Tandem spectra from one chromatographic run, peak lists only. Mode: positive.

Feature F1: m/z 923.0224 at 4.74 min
229.9221 | 9; 245.9358 | 12; 247.9340 | 12; 250.9110 | 8; 287.9997 | 5; 321.9279 | 14; 342.9207 | 7; 411.9443 | 5; 431.9434 | 6; 433.9422 | 13; 451.9547 | 9; 453.9437 | 12; 543.9552 | 5; 545.9509 | 6; 565.9597 | 14; 566.9683 | 5; 677.9766 | 51; 678.9742 | 14; 789.9891 | 79; 790.9952 | 9; 807.9885 | 5; 923.0120 | 100

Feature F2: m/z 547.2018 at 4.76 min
113.9625 | 7; 197.1367 | 6; 233.0563 | 6; 233.0807 | 16; 261.1107 | 7; 271.9632 | 6; 273.1381 | 7; 284.8911 | 10; 337.1041 | 100; 338.1073 | 21; 339.1049 | 13; 375.2050 | 10; 392.8960 | 7; 433.1518 | 6; 435.0504 | 9; 442.0160 | 6; 462.0210 | 7; 468.9102 | 8; 505.0871 | 8; 519.2990 | 6; 525.0085 | 7; 535.5060 | 7

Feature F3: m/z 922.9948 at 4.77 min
229.9265 | 12; 245.9353 | 13; 246.9223 | 8; 247.9328 | 29; 248.9129 | 10; 250.9111 | 10; 259.9320 | 8; 319.9350 | 9; 321.9293 | 19; 342.9164 | 11; 431.9481 | 10; 433.9429 | 10; 453.9521 | 22; 545.9579 | 15; 563.9633 | 10; 565.9630 | 20; 566.9639 | 8; 657.9675 | 11; 677.9057 | 11; 677.9761 | 56; 678.9791 | 16; 789.9898 | 100

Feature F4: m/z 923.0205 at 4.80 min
177.9843 | 4; 245.9351 | 7; 247.9319 | 8; 250.9088 | 4; 299.9230 | 4; 321.9301 | 15; 431.9545 | 6; 433.9394 | 5; 451.9547 | 4; 453.9396 | 11; 454.9308 | 6; 545.9567 | 5; 563.9745 | 7; 565.9598 | 15; 655.9664 | 5; 657.9559 | 5; 677.9761 | 46; 678.9792 | 7; 789.9871 | 54; 790.9850 | 12; 921.4854 | 4; 923.0120 | 100

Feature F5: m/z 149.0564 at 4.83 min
105.0350 | 9; 124.9640 | 2; 129.9319 | 2; 129.9586 | 2; 130.0077 | 2; 131.8609 | 2; 135.1031 | 19; 136.1071 | 2; 144.9784 | 2; 149.0595 | 100

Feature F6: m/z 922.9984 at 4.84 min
161.0261 | 7; 229.9248 | 9; 246.9186 | 9; 247.9292 | 25; 248.9150 | 9; 259.9512 | 8; 321.9354 | 20; 339.9481 | 14; 341.9299 | 7; 342.8885 | 7; 342.9279 | 11; 453.9506 | 25; 545.9531 | 7; 565.9630 | 43; 566.9691 | 7; 657.9639 | 8; 675.9890 | 8; 677.9746 | 52; 678.9821 | 11; 789.9886 | 100; 790.9969 | 19; 808.0052 | 9

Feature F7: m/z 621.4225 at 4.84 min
149.0583 | 3; 164.9258 | 3; 265.0882 | 3; 305.2153 | 4; 322.1562 | 5; 337.1125 | 4; 339.0212 | 4; 374.8770 | 3; 377.0012 | 3; 388.8724 | 4; 389.0888 | 3; 464.9367 | 3; 488.9016 | 3; 504.9032 | 3; 527.0198 | 4; 533.7881 | 3; 545.0304 | 4; 578.9608 | 3; 605.3458 | 3; 605.3817 | 3; 619.4179 | 4; 621.4237 | 100

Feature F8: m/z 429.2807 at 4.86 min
158.9636 | 4; 175.0266 | 5; 184.0416 | 5; 235.9865 | 6; 253.1385 | 6; 302.9535 | 7; 323.9104 | 6; 328.8281 | 5; 331.0588 | 7; 371.0727 | 5; 379.8762 | 9; 380.8313 | 5; 381.0747 | 8; 381.8778 | 6; 386.0080 | 7; 387.2425 | 4; 392.6826 | 6; 405.1685 | 6; 407.0597 | 9; 425.9126 | 6; 429.2803 | 100

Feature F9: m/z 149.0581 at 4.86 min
105.0325 | 26; 135.1035 | 29; 149.0600 | 100

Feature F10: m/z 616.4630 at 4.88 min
99.0835 | 30; 130.9973 | 47; 142.9424 | 35; 172.9608 | 50; 175.1342 | 41; 189.1194 | 36; 253.1461 | 29; 337.1123 | 58; 338.1001 | 44; 400.9825 | 30; 416.8155 | 30; 431.0077 | 33; 449.1821 | 36; 486.9598 | 30; 512.7646 | 29; 523.9998 | 48; 540.0108 | 30; 550.8082 | 44; 573.0037 | 33; 586.7653 | 30; 590.0510 | 38; 616.4702 | 100

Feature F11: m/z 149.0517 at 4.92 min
77.0377 | 19; 105.0343 | 100; 134.0955 | 60; 135.1015 | 35

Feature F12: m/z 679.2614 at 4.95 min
83.0215 | 4; 202.9892 | 4; 205.0886 | 3; 209.0431 | 3; 230.0813 | 2; 337.1034 | 26; 338.1057 | 8; 339.1182 | 4; 364.6680 | 4; 365.1387 | 100; 366.1424 | 20; 367.1384 | 10; 368.9942 | 4; 381.0028 | 3; 418.8628 | 3; 439.1003 | 3; 550.9169 | 4; 586.0184 | 4; 618.8690 | 3; 623.0322 | 2; 631.0142 | 3; 664.4244 | 3

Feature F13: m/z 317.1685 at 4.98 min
105.0330 | 14; 136.9312 | 2; 145.0111 | 2; 149.0597 | 100; 150.0619 | 15; 186.9213 | 1; 250.9308 | 2; 276.0916 | 1; 317.1703 | 3

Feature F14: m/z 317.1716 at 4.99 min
105.0322 | 13; 149.0598 | 100; 150.0106 | 3; 150.0624 | 26; 164.9216 | 4; 203.1079 | 2; 210.8539 | 3; 227.1998 | 2; 233.9417 | 3; 254.9233 | 2; 256.9405 | 2; 265.1324 | 2; 315.1694 | 4; 317.1717 | 4

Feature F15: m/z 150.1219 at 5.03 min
93.0613 | 9; 99.0052 | 9; 105.0350 | 60; 120.0816 | 9; 122.0299 | 6; 133.0993 | 8; 134.0986 | 26; 135.1041 | 100; 136.0980 | 10; 146.0524 | 12

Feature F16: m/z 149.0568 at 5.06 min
105.0342 | 23; 121.0245 | 6; 121.9677 | 2; 134.0858 | 3; 135.1057 | 14; 149.0595 | 100

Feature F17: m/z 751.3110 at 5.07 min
189.0466 | 6; 198.9972 | 10; 255.9576 | 7; 262.9058 | 6; 287.8393 | 9; 326.8841 | 6; 337.0949 | 11; 415.0502 | 11; 423.9396 | 9; 437.1912 | 100; 438.2037 | 14; 440.1130 | 6; 456.2030 | 12; 458.9533 | 7; 466.0971 | 6; 502.7320 | 6; 546.8077 | 7; 569.3296 | 8; 617.0687 | 8; 684.9435 | 6; 690.6900 | 9; 704.9467 | 7

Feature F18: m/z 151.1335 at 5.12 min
106.0349 | 6; 132.0024 | 6; 135.1035 | 100; 136.1044 | 11; 149.0858 | 11

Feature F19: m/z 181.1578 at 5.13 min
106.0637 | 8; 107.0835 | 4; 109.1034 | 8; 111.0801 | 13; 116.9701 | 8; 121.0566 | 6; 123.1166 | 11; 124.1233 | 8; 127.0478 | 6; 156.1355 | 5; 159.9660 | 15; 163.1456 | 14; 164.9185 | 6; 181.1563 | 100

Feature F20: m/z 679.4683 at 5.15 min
90.9783 | 3; 135.0028 | 3; 183.1097 | 3; 274.8246 | 2; 314.9073 | 2; 337.0549 | 3; 337.1047 | 39; 338.1006 | 8; 359.1091 | 2; 365.0183 | 3; 365.0775 | 2; 365.1360 | 100; 365.3036 | 3; 366.1411 | 16; 409.1003 | 4; 412.9835 | 2; 427.9209 | 2; 471.5074 | 2; 494.9195 | 2; 551.0111 | 2; 620.8887 | 2; 631.0302 | 3

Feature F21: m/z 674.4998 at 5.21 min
247.1524 | 18; 254.8905 | 11; 263.0094 | 11; 270.8583 | 11; 276.9752 | 13; 337.1103 | 51; 356.9360 | 20; 360.9281 | 15; 365.1343 | 100; 366.1277 | 15; 429.8803 | 12; 437.0712 | 20; 464.2884 | 12; 492.9792 | 11; 524.3937 | 11; 536.8793 | 11; 565.7593 | 13; 570.9044 | 11; 575.9232 | 14; 577.7490 | 11; 638.9766 | 17; 649.0330 | 17

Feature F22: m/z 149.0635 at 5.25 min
77.0405 | 11; 91.0522 | 22; 105.0302 | 67; 121.0929 | 18; 133.1034 | 16; 135.1031 | 100

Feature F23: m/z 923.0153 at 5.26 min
245.9354 | 9; 246.9192 | 6; 247.9317 | 16; 250.9111 | 9; 317.9320 | 7; 319.9309 | 9; 321.9274 | 17; 341.9337 | 6; 357.9501 | 5; 362.9289 | 5; 409.2593 | 4; 413.9286 | 4; 433.9367 | 5; 451.9648 | 4; 453.9511 | 7; 454.9349 | 7; 545.9631 | 5; 565.9627 | 23; 677.9814 | 44; 678.9769 | 5; 789.9885 | 53; 923.0169 | 100

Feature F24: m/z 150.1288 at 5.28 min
80.9932 | 1; 90.9801 | 1; 105.0355 | 2; 120.0829 | 1; 132.0034 | 1; 135.1038 | 10; 136.1100 | 1; 150.1274 | 100

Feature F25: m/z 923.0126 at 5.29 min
227.9318 | 5; 229.9171 | 7; 245.9413 | 6; 246.9204 | 6; 247.9353 | 18; 250.9131 | 7; 319.9325 | 7; 321.9238 | 18; 342.9216 | 10; 431.9470 | 5; 433.9477 | 8; 453.9464 | 13; 545.9622 | 13; 563.9695 | 5; 565.9642 | 25; 657.9615 | 6; 677.9781 | 40; 789.9016 | 5; 789.9895 | 52; 790.9862 | 15; 808.0173 | 6; 923.0133 | 100

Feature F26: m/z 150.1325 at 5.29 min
84.0623 | 12; 105.0351 | 33; 134.0957 | 37; 135.1047 | 100; 136.1091 | 8

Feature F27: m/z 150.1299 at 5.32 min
93.0615 | 1; 105.0331 | 4; 120.0805 | 3; 126.9728 | 1; 134.0943 | 1; 135.1052 | 14; 135.9304 | 1; 136.1090 | 1; 150.1279 | 100

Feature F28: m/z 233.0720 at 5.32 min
133.9689 | 46; 148.9355 | 56; 173.0661 | 46; 196.9983 | 54; 214.9963 | 42; 215.0266 | 100; 217.1531 | 46

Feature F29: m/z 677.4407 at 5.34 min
92.9844 | 7; 152.9751 | 5; 238.8998 | 4; 243.1057 | 4; 256.9447 | 3; 273.1056 | 4; 337.1063 | 52; 355.1140 | 4; 361.7474 | 5; 363.1082 | 5; 365.0771 | 8; 365.1370 | 100; 366.1314 | 7; 431.7961 | 5; 445.2789 | 4; 448.8072 | 5; 463.1890 | 4; 607.7640 | 4; 608.9760 | 4; 633.7866 | 4; 675.5381 | 4; 677.4435 | 16

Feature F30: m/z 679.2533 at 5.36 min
171.0768 | 4; 191.0636 | 3; 270.8424 | 3; 285.0566 | 4; 328.8677 | 4; 337.1032 | 86; 338.1195 | 10; 365.1354 | 100; 366.1382 | 27; 368.1248 | 4; 376.1145 | 4; 380.7826 | 4; 396.8909 | 4; 401.0146 | 5; 482.1331 | 4; 484.1855 | 3; 494.8629 | 4; 608.7467 | 4; 637.0468 | 4; 677.0389 | 4; 677.3854 | 4; 677.4493 | 9

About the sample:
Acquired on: maXis
Study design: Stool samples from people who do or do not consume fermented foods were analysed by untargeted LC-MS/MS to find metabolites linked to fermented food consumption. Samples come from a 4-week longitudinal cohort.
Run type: blank
Title: Danone fermentation study
Keywords: fecal, fermentation, fermented foods
